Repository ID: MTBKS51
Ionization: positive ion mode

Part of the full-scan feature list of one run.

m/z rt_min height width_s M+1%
381.332 17.59 5.1e1 13 -
788.624 17.59 4.1e1 4 -
541.564 17.59 3.4e1 5 -
626.565 17.60 1.0e2 4 -
478.439 17.60 9.7e1 4 -
482.839 17.60 3.1e1 7 -
105.957 17.61 1.1e2 13 -
644.514 17.61 7.4e1 4 -
643.566 17.61 7.4e1 6 -
688.681 17.61 6.2e1 4 -
232.016 17.61 5.3e1 3 -
998.306 17.61 3.6e1 3 -
331.211 17.61 3.5e1 3 -
441.359 17.61 9.5e1 3 -
514.434 17.61 7.8e1 7 -
215.129 17.61 7.3e1 10 -
661.510 17.61 7.3e1 8 -
102.092 17.61 7.1e1 11 -
497.396 17.61 5.5e1 5 -
145.991 17.61 5.0e1 6 -
313.239 17.62 1.0e2 15 -
546.499 17.62 1.0e2 3 -
533.370 17.62 8.9e1 7 -
549.508 17.62 8.9e1 3 -
425.374 17.62 8.5e1 20 -
660.655 17.62 7.5e1 5 -
691.542 17.62 5.5e1 3 -
549.342 17.62 3.9e1 6 -
429.326 17.63 1.1e2 26 -
577.533 17.63 1.0e2 7 -
596.620 17.63 8.8e1 9 -
399.313 17.63 8.5e1 4 -
385.298 17.63 7.5e1 6 -
474.386 17.63 6.4e1 6 -
581.590 17.63 5.8e1 4 -
413.279 17.63 5.1e1 13 -
708.514 17.63 4.9e1 7 -
301.165 17.63 3.6e1 3 -
315.187 17.63 3.5e1 5 -
533.382 17.64 1.0e2 3 -
707.519 17.64 8.3e1 9 -
690.691 17.64 7.4e1 15 -
577.411 17.64 7.1e1 4 -
668.590 17.64 6.8e1 7 -
669.567 17.64 6.3e1 5 -
751.541 17.64 6.3e1 6 -
395.339 17.64 6.2e1 3 -
744.594 17.64 5.9e1 11 -
229.144 17.64 5.9e1 12 -
373.237 17.64 3.9e1 9 -
259.153 17.64 3.6e1 5 -
723.474 17.64 3.4e1 5 -
429.319 17.65 1.0e2 18 -
464.417 17.65 8.3e1 10 -
380.339 17.65 6.7e1 3 -
505.328 17.65 6.0e1 8 -
359.241 17.65 4.9e1 3 -
565.456 17.65 4.7e1 3 -
502.426 17.66 7.4e1 17 -
746.596 17.66 6.9e1 5 -
760.602 17.66 5.8e1 4 -
772.621 17.66 5.0e1 6 -
511.393 17.66 4.8e1 4 -
760.224 17.66 4.6e1 7 -
734.586 17.66 4.4e1 3 -
673.659 17.66 3.6e1 5 -
610.517 17.66 7.1e1 8 -
637.542 17.66 6.8e1 5 -
483.466 17.66 6.2e1 5 -
651.647 17.66 5.7e1 5 -
405.320 17.66 5.6e1 6 -
793.262 17.66 5.3e1 2 -
597.624 17.66 4.8e1 5 -
534.380 17.66 3.6e1 4 -
764.537 17.66 3.6e1 3 -
551.532 17.67 1.1e2 6 -
686.568 17.67 9.7e1 4 -
467.433 17.67 7.3e1 3 -
781.208 17.67 7.2e1 3 -
774.248 17.67 5.5e1 9 69
749.557 17.67 4.9e1 6 -
677.492 17.67 4.8e1 8 -
758.615 17.67 4.5e1 11 -
583.488 17.68 1.1e2 6 -
574.534 17.68 1.1e2 5 -
698.610 17.68 1.0e2 10 -
415.305 17.68 1.0e2 12 -
616.580 17.68 1.0e2 10 -
541.460 17.68 9.2e1 9 -
599.521 17.68 9.2e1 9 -
512.516 17.68 8.2e1 9 -
422.368 17.68 7.2e1 8 -
710.616 17.68 6.5e1 5 -
430.326 17.68 4.6e1 5 -
647.483 17.68 3.2e1 5 -
499.409 17.69 1.1e2 45 -
492.443 17.69 9.7e1 8 -
449.392 17.69 9.2e1 5 -
569.482 17.69 9.0e1 5 -
728.605 17.69 8.6e1 5 -
526.539 17.69 8.3e1 20 -
647.610 17.69 8.1e1 4 -
394.344 17.69 7.6e1 7 -
754.662 17.69 5.4e1 5 -
761.580 17.69 4.6e1 6 -
775.599 17.69 3.3e1 5 -
466.427 17.70 1.1e2 30 -
582.596 17.70 9.6e1 8 -
391.301 17.70 7.3e1 3 -
716.575 17.70 6.6e1 4 -
498.506 17.70 4.7e1 10 -
596.510 17.71 8.3e1 6 -
742.621 17.71 8.0e1 3 -
565.557 17.71 7.1e1 7 -
409.354 17.71 6.9e1 7 -
649.526 17.71 6.4e1 5 -
434.375 17.71 5.1e1 5 -
555.571 17.71 5.1e1 5 -
470.465 17.71 4.0e1 3 -
541.556 17.71 3.6e1 4 -
761.229 17.71 3.4e1 4 -
453.412 17.72 9.6e1 11 -
476.416 17.72 7.9e1 6 -
619.464 17.72 6.4e1 7 -
680.709 17.72 4.1e1 3 -
461.386 17.72 9.7e1 14 -
659.534 17.72 8.9e1 5 -
380.332 17.72 8.7e1 8 -
663.474 17.72 7.1e1 6 -
525.422 17.72 5.4e1 6 -
704.702 17.72 5.4e1 4 -
420.347 17.72 5.0e1 7 -
412.374 17.72 3.8e1 4 -
641.547 17.73 1.1e2 5 -
447.367 17.73 1.0e2 10 -
480.441 17.73 1.0e2 7 -
490.434 17.73 8.0e1 10 -
450.397 17.73 7.8e1 6 -
717.573 17.73 7.1e1 7 -
688.689 17.73 6.2e1 5 -
652.682 17.73 5.6e1 4 -
195.126 17.73 4.4e1 13 -
611.644 17.73 3.5e1 5 -
527.545 17.73 3.0e1 5 -
501.416 17.74 1.1e2 36 -
451.397 17.74 1.1e2 5 -
525.513 17.74 1.0e2 3 -
685.580 17.74 9.7e1 2 -
530.458 17.74 9.6e1 13 -
558.493 17.74 9.3e1 8 -
335.286 17.74 9.0e1 5 -
554.566 17.74 8.6e1 8 -
379.312 17.74 7.8e1 9 -
395.340 17.74 7.7e1 7 -
516.443 17.74 7.2e1 12 -
666.685 17.74 6.2e1 5 -
777.606 17.74 4.7e1 6 -
460.384 17.74 4.4e1 5 -
398.361 17.74 4.0e1 4 -
482.831 17.74 3.8e1 3 -
632.617 17.75 1.1e2 5 -
629.539 17.75 1.1e2 3 -
421.355 17.75 1.0e2 26 -
515.430 17.75 1.0e2 13 -
449.381 17.75 9.5e1 12 -
411.365 17.75 8.7e1 6 -
616.479 17.75 8.6e1 9 -
726.641 17.75 7.6e1 4 -
610.198 17.75 7.4e1 18 -
683.577 17.75 6.6e1 4 -
486.395 17.75 6.5e1 4 -
688.536 17.75 6.3e1 7 -
383.335 17.75 5.5e1 9 -
327.257 17.75 3.9e1 10 -
331.211 17.75 3.3e1 5 -
541.447 17.76 1.0e2 8 -
703.558 17.76 8.9e1 6 -
407.338 17.76 8.6e1 9 -
431.337 17.76 8.2e1 17 -
435.370 17.76 7.7e1 8 -
393.320 17.76 7.7e1 5 -
697.588 17.76 6.7e1 10 -
619.605 17.76 6.6e1 3 -
623.643 17.76 6.4e1 5 -
512.521 17.76 5.9e1 5 -
731.577 17.76 5.9e1 3 -
457.349 17.76 5.8e1 4 -
744.581 17.76 5.8e1 4 -
759.592 17.76 3.6e1 4 -
684.598 17.77 1.1e2 9 -
443.337 17.77 1.0e2 4 -
467.425 17.77 9.8e1 3 -
397.347 17.77 8.2e1 4 -
439.402 17.77 7.3e1 5 -
391.294 17.77 7.0e1 4 -
621.615 17.77 6.8e1 6 -
405.325 17.77 6.5e1 7 -
567.579 17.77 6.2e1 3 -
560.511 17.77 1.1e2 6 -
447.361 17.77 1.1e2 10 -
506.469 17.77 9.8e1 4 -
481.448 17.77 9.0e1 11 -
591.555 17.77 8.8e1 5 -
544.477 17.77 8.7e1 3 -
595.502 17.77 8.7e1 8 -
504.448 17.77 8.6e1 6 -
474.398 17.77 6.4e1 6 -
747.586 17.77 6.2e1 3 -
215.126 17.77 5.7e1 7 -
644.506 17.77 5.6e1 5 -
611.196 17.77 5.0e1 4 -
358.268 17.77 4.6e1 2 -
495.462 17.78 1.1e2 4 -
611.528 17.78 9.6e1 6 -
511.497 17.78 8.6e1 11 -
423.360 17.78 8.5e1 5 -
692.710 17.78 5.6e1 9 -
678.700 17.78 5.2e1 4 -
484.834 17.79 9.3e1 5 -
433.355 17.79 8.1e1 6 -
354.292 17.79 5.2e1 4 -
463.821 17.81 1.1e2 4 -
710.599 17.81 1.1e2 4 -
658.633 17.81 9.7e1 12 -
720.609 17.81 6.7e1 3 -
375.794 17.82 7.7e1 4 -
445.793 17.83 1.0e2 2 -
270.892 17.84 8.4e1 10 -
170.968 17.84 5.9e1 3 -
189.966 17.84 4.0e1 3 -
140.961 17.85 5.6e1 4 -
267.839 17.85 4.1e1 3 -
199.986 17.86 1.0e2 6 -
277.866 17.86 9.5e1 9 -
163.995 17.86 5.9e1 4 -
124.961 17.86 3.5e1 13 -
143.045 17.86 3.3e1 2 -
102.016 17.87 5.7e1 25 -
126.968 17.87 5.4e1 15 -
282.912 17.87 4.0e1 5 -
130.012 17.88 9.5e1 10 -
110.523 17.88 8.3e1 13 -
301.898 17.88 6.2e1 6 -
153.005 17.88 4.8e1 4 -
253.843 17.88 3.5e1 4 -
314.891 17.88 3.2e1 5 -
190.985 17.89 1.0e2 7 -
125.964 17.89 8.2e1 8 -
305.879 17.89 7.4e1 5 -
306.879 17.89 4.6e1 3 -
109.023 17.89 4.5e1 14 -
263.869 17.90 5.9e1 3 -
286.894 17.90 4.7e1 5 -
267.893 17.90 3.3e1 12 -
169.983 17.91 1.0e2 13 -
304.893 17.91 1.0e2 14 -
305.886 17.91 8.3e1 7 -
105.965 17.91 6.9e1 7 -
112.965 17.91 6.5e1 15 -
140.964 17.91 5.9e1 7 -
199.990 17.91 4.8e1 8 -
313.906 17.91 3.0e1 5 -
147.972 17.92 1.1e2 14 -
453.787 17.92 6.9e1 12 -
163.997 17.92 5.4e1 10 -
307.884 17.92 5.1e1 7 -
406.789 17.92 4.5e1 3 -
326.889 17.92 4.4e1 6 -
127.969 17.92 3.8e1 6 -
109.965 17.92 3.6e1 8 -
373.792 17.92 3.5e1 7 -
187.962 17.92 3.0e1 4 -
138.999 17.93 6.1e1 11 -
152.960 17.93 5.2e1 11 -
371.796 17.93 5.1e1 4 -
129.959 17.93 4.5e1 10 -
127.971 17.93 3.5e1 10 -
481.720 17.93 3.2e1 3 -
131.978 17.93 3.2e1 5 -
480.721 17.94 6.3e1 8 -
420.798 17.94 3.5e1 6 -
408.794 17.94 1.1e2 13 24
276.897 17.94 5.5e1 10 -
298.893 17.94 4.7e1 4 -
525.712 17.94 3.0e1 5 -
184.986 17.95 8.3e1 5 -
296.869 17.95 6.0e1 6 -
180.994 17.95 4.9e1 10 -
254.863 17.96 8.1e1 6 -
512.828 17.96 3.6e1 8 -
247.948 17.97 6.4e1 10 -
263.871 17.97 5.7e1 5 -
301.901 17.98 3.8e1 7 -
285.898 17.99 7.7e1 6 -
276.902 17.99 7.0e1 11 -
140.963 17.99 5.6e1 12 -
597.654 17.99 3.8e1 6 -
131.974 17.99 3.4e1 9 -
275.891 17.99 7.5e1 8 -
318.799 17.99 6.4e1 12 -
256.896 17.99 5.8e1 6 -
125.969 17.99 5.3e1 4 -
259.894 18.00 9.8e1 15 -
288.894 18.00 6.2e1 8 -
201.000 18.00 3.5e1 7 -
481.727 18.01 3.7e1 10 -
230.889 18.01 3.7e1 7 -
509.728 18.02 5.0e1 10 -
298.888 18.03 3.3e1 4 -
480.728 18.04 6.9e1 8 -
155.999 18.05 3.4e1 3 -
153.001 18.05 5.5e1 6 -
254.865 18.07 6.1e1 7 -
244.874 18.08 4.8e1 10 -
125.967 18.10 3.3e1 8 -
112.964 18.10 4.3e1 13 -
363.800 18.12 8.7e1 4 -
115.969 18.12 7.4e1 10 -
263.869 18.14 4.6e1 6 -
153.953 18.14 4.2e1 8 -
318.794 18.16 3.8e1 4 -
275.894 18.16 3.8e1 5 -
276.898 18.16 4.4e1 6 -
117.938 18.16 3.4e1 7 -
158.005 18.21 6.4e1 24 -
154.995 18.25 6.7e1 5 -
263.872 18.25 3.8e1 7 -
408.794 18.26 3.9e1 12 -
363.798 18.27 4.2e1 7 -
145.935 18.28 5.1e1 10 -
258.890 18.29 9.7e1 5 -
263.867 18.33 3.6e1 10 -
287.891 18.38 3.8e1 3 -
149.955 18.38 3.5e1 7 -
117.938 18.43 4.1e1 13 -
145.931 18.44 3.4e1 6 -
246.866 18.49 6.1e1 4 -
114.968 18.54 3.8e1 3 -
159.968 18.58 4.1e1 9 -
258.885 18.59 3.8e1 7 -
246.866 18.60 4.8e1 6 -
139.965 18.61 3.6e1 4 -
263.871 18.63 3.6e1 7 -
107.954 18.65 3.0e1 15 -
143.961 18.70 5.6e1 8 -
139.966 18.70 3.8e1 10 -
159.972 18.71 3.0e1 2 -
258.891 18.71 2.9e1 6 -
246.869 18.73 3.2e1 6 -
130.969 18.75 5.4e1 44 -
158.005 18.75 3.3e1 24 -
145.934 18.85 5.9e1 27 -
186.964 18.86 3.9e1 4 -
139.969 18.87 3.4e1 6 -
163.944 18.90 3.4e1 36 -
100.935 18.90 3.2e1 25 12
186.961 18.98 3.6e1 21 -
139.969 19.32 3.3e1 10 -
186.961 19.36 3.2e1 7 16
142.965 19.37 3.3e1 9 -
